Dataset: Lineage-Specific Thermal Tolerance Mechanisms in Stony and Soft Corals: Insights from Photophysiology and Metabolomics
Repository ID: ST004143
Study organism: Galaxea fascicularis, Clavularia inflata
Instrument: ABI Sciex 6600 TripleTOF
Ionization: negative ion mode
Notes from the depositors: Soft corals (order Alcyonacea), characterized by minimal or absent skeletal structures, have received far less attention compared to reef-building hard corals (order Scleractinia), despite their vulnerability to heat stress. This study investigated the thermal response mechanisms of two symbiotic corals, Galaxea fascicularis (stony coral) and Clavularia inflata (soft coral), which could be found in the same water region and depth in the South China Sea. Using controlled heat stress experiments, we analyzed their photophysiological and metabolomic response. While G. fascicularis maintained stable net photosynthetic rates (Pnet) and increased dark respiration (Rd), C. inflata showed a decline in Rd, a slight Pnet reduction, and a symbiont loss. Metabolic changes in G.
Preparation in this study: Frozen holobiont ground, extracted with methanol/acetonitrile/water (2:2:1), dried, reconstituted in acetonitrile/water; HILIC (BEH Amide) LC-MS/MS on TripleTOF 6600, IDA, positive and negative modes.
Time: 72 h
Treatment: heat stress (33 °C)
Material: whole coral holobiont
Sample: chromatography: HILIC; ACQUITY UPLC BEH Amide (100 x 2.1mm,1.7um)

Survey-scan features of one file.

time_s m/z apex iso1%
163 832.582 7.1e5 -
163 202.828 7.0e5 -
164 941.503 8.6e6 47
164 157.908 7.1e6 -
164 497.325 3.2e6 -
164 392.058 2.1e6 -
164 108.902 1.9e6 -
164 703.145 1.3e6 -
164 660.461 1.1e6 -
164 153.869 1.0e6 -
164 549.453 1.0e6 -
164 150.861 9.1e5 -
164 155.911 8.0e6 -
164 148.864 5.3e6 -
164 925.565 4.4e6 46
164 923.549 4.3e6 57
164 1007.513 3.3e6 -
164 919.520 3.0e6 44
164 159.906 1.8e6 -
164 981.497 1.6e6 -
164 630.415 9.8e5 -
164 917.505 9.6e5 -
164 311.296 8.9e5 -
164 781.595 8.4e5 -
164 723.301 8.0e5 -
164 681.290 6.0e5 -
164 195.103 5.3e5 -
164 206.823 5.2e5 -
165 921.534 3.8e6 54
165 170.024 2.2e6 -
165 582.378 2.0e6 -
165 441.169 1.3e6 -
165 610.409 1.2e6 -
165 135.045 1.2e6 -
165 483.309 9.7e5 -
165 406.281 9.3e5 -
165 172.021 8.3e5 -
165 126.987 8.2e5 -
165 181.000 8.2e5 -
165 425.174 8.2e5 -
165 262.784 6.0e5 -
165 297.066 5.5e5 -
166 527.254 9.0e6 29
166 246.021 4.9e6 -
166 96.922 3.9e6 -
166 1023.510 3.4e6 59
166 248.018 2.0e6 -
166 168.914 1.6e6 -
166 329.234 1.6e6 -
166 110.899 1.4e6 -
166 804.455 9.9e5 -
166 899.546 8.0e5 -
166 155.036 6.1e5 -
166 807.469 5.3e5 -
166 1025.522 4.5e6 56
166 505.300 4.4e6 30
166 469.294 2.9e6 -
166 583.316 2.9e6 -
166 327.218 1.7e6 -
166 710.454 1.2e6 -
166 493.273 9.5e5 -
166 982.502 8.8e5 -
166 517.258 6.9e5 -
167 581.300 8.6e6 38
167 703.154 1.3e6 64
168 997.489 1.5e6 63
168 545.253 1.5e6 -
168 569.300 1.3e6 -
168 423.185 1.2e6 -
168 303.233 1.1e6 -
168 1012.531 9.8e5 -
168 694.002 8.8e5 -
168 218.914 8.1e5 -
168 503.284 8.0e5 -
168 90.986 7.2e5 -
168 220.911 6.3e5 -
168 182.050 3.8e6 -
168 999.506 2.8e6 55
168 593.256 2.1e6 -
168 200.057 1.7e6 -
168 215.015 1.2e6 -
168 731.177 8.7e5 -
168 377.246 8.6e5 -
169 649.207 6.6e6 38
169 1009.526 4.4e6 50
169 405.278 4.0e6 -
169 665.185 1.8e6 -
169 653.204 1.7e6 -
169 667.181 1.6e6 -
169 403.262 1.4e6 -
169 204.825 1.1e6 -
169 257.078 9.1e5 -
170 182.938 2.2e6 -
170 575.254 1.8e6 -
170 312.073 1.4e6 -
170 184.935 1.1e6 -
170 829.467 8.5e5 -
170 831.477 7.7e5 -
170 107.044 7.2e5 -
170 577.269 6.7e5 -
170 1051.015 6.0e5 -
170 547.269 5.4e5 -
170 159.966 5.0e5 -
170 126.971 7.4e6 -
170 553.269 4.1e6 33
170 983.512 2.4e6 50
170 265.145 1.2e6 -
170 539.468 7.8e5 -
170 155.866 7.6e5 -
170 200.932 6.3e5 -
170 697.216 6.0e5 -
171 716.177 5.0e6 61
171 541.269 1.6e6 -
171 309.135 6.2e5 -
171 688.146 6.0e5 -
171 670.422 5.4e5 -
171 103.030 5.2e5 -
172 774.182 8.6e5 -
172 620.430 6.3e5 -
172 425.291 6.3e5 -
172 987.533 5.9e5 -
172 1053.014 5.7e5 -
172 1051.350 5.6e5 -
173 97.030 7.0e6 -
173 159.030 5.8e6 9
173 453.334 3.4e6 -
173 583.363 1.3e6 -
173 325.202 1.2e6 -
173 73.131 9.7e5 -
173 836.509 9.4e5 91
173 228.954 9.4e5 -
173 369.228 8.1e5 -
173 736.372 7.3e5 -
173 836.676 6.2e5 137
173 450.196 5.9e5 -
173 212.033 5.2e5 -
173 152.884 5.0e5 -
174 171.008 5.0e6 -
174 136.028 2.6e6 -
174 173.005 1.8e6 -
174 682.217 1.4e6 60
174 409.311 1.2e6 -
174 110.025 1.0e6 -
174 128.886 7.0e5 -
174 354.986 6.4e5 -
174 123.949 5.6e5 -
174 230.951 5.6e5 -
174 294.941 5.3e5 -
174 136.881 5.0e5 -
174 525.238 1.1e6 -
174 695.333 9.0e5 -
174 128.898 5.6e5 -
174 837.341 5.6e5 -
174 1016.014 5.4e5 -
174 978.018 5.2e5 -
175 103.015 3.5e6 -
175 219.081 1.1e6 -
175 941.524 6.4e5 -
175 178.927 5.9e5 -
176 722.318 1.8e6 29
176 499.657 7.6e5 -
176 836.010 1.1e6 -
176 720.301 1.1e6 -
176 128.887 6.3e5 -
177 945.011 9.3e5 86
177 497.660 7.6e5 -
177 837.508 6.5e5 -
178 304.063 1.1e6 -
178 724.312 6.3e5 -
178 717.162 5.3e5 -
178 128.899 5.1e5 -
178 173.009 3.0e6 -
178 315.139 1.4e6 -
178 737.538 1.4e6 45
178 144.970 1.3e6 -
178 973.471 8.4e5 64
178 281.151 7.7e5 -
178 447.157 6.4e5 -
178 982.012 6.2e5 -
178 840.005 6.2e5 -
178 1078.519 5.3e5 -
178 1106.021 5.2e5 -
179 70.946 3.7e6 -
179 687.545 2.3e6 36
179 389.210 2.2e6 -
179 309.207 1.1e6 -
179 115.004 1.1e6 -
179 694.667 8.8e5 -
179 391.207 7.9e5 -
179 411.179 7.7e5 -
179 330.481 7.5e5 -
179 409.986 5.9e5 -
179 1052.683 5.4e5 -
179 715.576 5.2e5 -
179 1077.020 5.1e5 -
180 91.030 5.9e6 -
180 659.156 5.1e6 48
180 1052.016 1.1e6 -
180 1050.020 8.9e5 -
180 980.014 8.1e5 -
180 328.484 7.9e5 -
180 355.984 6.8e5 -
180 803.451 2.4e6 -
180 805.463 1.6e6 42
180 831.480 1.2e6 -
180 377.246 9.8e5 -
180 462.990 7.6e5 -
180 695.999 7.6e5 -
181 87.973 1.8e6 -
181 657.140 1.7e6 59
181 323.187 9.0e5 -
181 508.377 8.1e5 -
181 195.041 6.4e5 -
181 838.673 6.2e5 -
181 640.266 5.9e5 -
181 947.008 5.3e5 -
182 429.297 9.1e6 28
182 620.381 3.8e6 37
182 302.066 3.6e6 19
182 654.295 2.2e6 44
182 708.234 2.0e6 -
182 206.082 2.0e6 -
182 603.366 1.8e6 38
182 148.040 1.7e6 -
182 287.054 1.7e6 -
182 632.313 1.6e6 -
182 604.292 1.6e6 -
182 706.237 1.6e6 -
182 197.973 1.6e6 -
182 692.257 1.5e6 42
182 493.238 1.4e6 -
182 690.260 1.3e6 53
182 166.051 1.3e6 -
182 656.245 1.2e6 -
182 465.299 9.6e5 -
182 610.410 9.3e5 -
182 305.047 8.9e5 -
182 283.243 8.7e5 -
182 695.303 8.2e5 -
182 838.507 8.0e5 -
182 606.289 7.9e5 -
182 979.349 7.6e5 -
182 839.338 7.3e5 -
182 710.232 7.3e5 -
182 658.242 6.8e5 -
182 693.291 6.1e5 -
182 289.051 6.1e5 -
182 337.166 5.9e5 -
182 1079.018 5.8e5 108
182 1054.015 5.8e5 -
182 981.345 5.7e5 -
182 642.264 5.3e5 -
182 112.015 4.6e6 -
182 195.976 3.3e6 -
182 142.973 3.2e6 -
182 72.943 2.9e6 -
182 582.379 1.7e6 -
182 182.050 1.4e6 -
182 139.040 1.4e6 -
182 944.013 1.1e6 -
182 111.045 1.0e6 -
182 980.679 8.9e5 -
182 634.311 8.8e5 -
182 1033.492 8.6e5 70
182 109.030 7.5e5 -
182 943.014 6.9e5 -
182 331.480 6.5e5 -
182 125.946 5.9e5 -
182 464.987 5.8e5 -
182 301.983 5.6e5 -
182 121.030 5.4e5 -
183 140.976 3.3e6 -
183 89.970 1.5e6 -
183 415.281 1.4e6 -
183 498.991 8.6e5 -
183 552.368 6.6e5 -
183 356.983 6.3e5 -
183 978.684 5.8e5 -
183 1106.519 5.4e5 -
183 517.990 5.3e5 -
184 196.062 9.8e6 11
184 193.979 2.2e6 -
184 134.865 2.1e6 -
184 502.375 7.2e5 -
184 783.005 5.8e5 -
184 783.672 5.3e5 -
184 520.328 1.1e6 -
184 945.511 1.0e6 63
184 329.483 9.5e5 -
184 570.321 8.1e5 -
184 500.322 7.0e5 -
184 696.665 5.7e5 -
185 251.079 4.3e6 -
185 132.868 2.6e6 -
185 128.010 2.6e6 -
185 180.030 1.5e6 -
185 284.979 1.1e6 -
185 136.040 1.1e6 -
186 551.244 7.4e6 34
186 98.025 3.7e6 -
186 178.018 1.4e6 -
186 838.007 1.3e6 -
186 132.955 1.1e6 -
186 136.863 9.0e5 -
186 286.976 6.3e5 -
186 103.015 3.3e6 -
186 522.274 1.5e6 -
186 574.215 1.3e6 -
186 576.212 1.0e6 -
186 397.260 6.1e5 -
186 162.839 5.7e5 -
186 500.989 5.4e5 -
187 524.336 9.0e6 30
187 112.999 8.1e6 -
187 558.238 2.4e6 35
187 885.550 1.3e6 46
187 522.260 8.0e5 -
187 116.035 5.5e5 -
187 881.518 5.3e5 -
188 101.024 6.8e6 -
188 180.016 6.2e6 -
188 88.004 4.0e6 -
188 552.310 3.9e6 36
188 602.302 2.9e6 37
188 179.032 1.5e6 -
188 190.036 1.4e6 -
188 90.035 1.3e6 -
188 167.021 1.2e6 -
188 144.057 1.0e6 -
188 483.309 9.1e5 -
188 198.954 8.5e5 -
188 162.041 7.5e5 -
188 172.026 7.3e5 -
188 161.036 6.0e5 -
188 137.011 5.4e5 -
188 157.087 5.3e5 -
188 94.925 8.4e6 -
188 134.884 6.6e6 -
188 112.015 4.8e6 -
188 528.310 2.2e6 25
188 578.304 1.3e6 -
188 558.335 1.1e6 -
188 577.303 1.1e6 -
188 725.315 9.7e5 -
188 86.001 7.9e5 -
188 117.046 6.3e5 -
188 114.921 5.6e5 -
189 303.233 2.6e6 21
189 508.341 2.2e6 28
189 273.939 2.0e6 -
189 275.936 1.4e6 -
189 254.008 1.1e6 -
189 262.784 9.4e5 -
189 228.962 8.5e5 -
189 258.764 8.5e5 -
189 242.787 8.3e5 -
189 301.217 7.5e5 -
189 279.233 7.1e5 -
189 231.018 6.2e5 -
189 141.895 6.1e5 -
190 159.906 5.4e6 -
190 178.927 5.1e6 -
190 180.924 3.9e6 15
190 152.937 3.0e6 -
190 205.946 2.8e6 -
190 224.812 2.6e6 -
190 436.284 2.3e6 -
190 168.914 2.1e6 -
190 226.809 2.1e6 -
190 283.264 1.8e6 -
190 127.015 1.5e6 -
190 506.326 1.4e6 27
190 222.815 1.2e6 -
190 240.790 1.2e6 -
190 150.998 1.0e6 -
190 123.902 7.2e5 -
190 110.926 5.7e5 -
190 258.008 5.1e5 -
190 142.026 5.0e5 -
190 182.930 7.5e6 10
190 108.020 4.9e6 -
190 103.015 4.0e6 -
190 176.981 3.1e6 -
190 154.934 2.7e6 -
190 226.030 2.7e6 11
190 207.943 1.5e6 -
190 139.897 1.3e6 -
190 209.949 1.0e6 -
190 159.845 9.8e5 -
190 169.052 7.3e5 -
190 580.363 6.7e5 -
190 167.837 6.6e5 -
190 264.834 5.8e5 -
191 655.519 3.1e6 48
191 135.895 2.8e6 -
191 100.004 2.1e6 -
191 122.000 1.9e6 -
191 107.025 1.9e6 -
191 178.978 1.5e6 -
191 112.923 1.3e6 -
